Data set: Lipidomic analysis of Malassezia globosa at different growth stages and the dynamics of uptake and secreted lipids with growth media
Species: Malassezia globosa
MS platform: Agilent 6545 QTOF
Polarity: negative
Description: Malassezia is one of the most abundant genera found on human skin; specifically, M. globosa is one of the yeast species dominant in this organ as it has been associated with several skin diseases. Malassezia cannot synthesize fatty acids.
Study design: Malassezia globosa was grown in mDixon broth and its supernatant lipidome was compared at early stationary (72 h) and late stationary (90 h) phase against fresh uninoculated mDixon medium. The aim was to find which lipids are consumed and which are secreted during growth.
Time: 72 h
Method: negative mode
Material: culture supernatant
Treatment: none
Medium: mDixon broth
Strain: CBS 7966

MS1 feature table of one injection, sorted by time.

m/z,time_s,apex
204.017,1431,1.9e3
372.067,1431,1.5e3
412.313,1431,1.3e3
414.312,1431,1.2e3
1678.390,1431,1.1e3
487.364,1431,2.2e3
224.029,1431,1.6e3
1831.422,1432,1.8e3
1954.980,1432,9.7e2
1937.428,1432,2.2e3
373.065,1432,9.6e2
1911.429,1432,1.4e3
371.262,1433,1.0e3
445.085,1433,9.3e2
298.048,1433,1.6e3
1912.430,1433,1.5e3
503.323,1433,9.5e2
415.316,1434,2.4e3
504.300,1434,1.1e3
414.311,1434,1.3e3
415.324,1435,1.8e3
471.333,1435,1.0e3
559.315,1436,1.2e3
248.961,1436,1.2e3
118.996,1437,9.8e2
457.323,1437,1.2e3
770.625,1437,1.0e3
170.832,1438,1.1e3
559.325,1438,9.7e2
257.937,1439,1.1e3
542.320,1439,1.3e3
462.332,1440,1.0e3
207.010,1440,1.0e3
755.626,1440,2.4e3
321.211,1440,9.3e2
415.322,1441,1.9e3
769.622,1441,1.7e3
414.329,1441,9.3e2
513.328,1441,9.8e2
312.173,1443,1.3e3
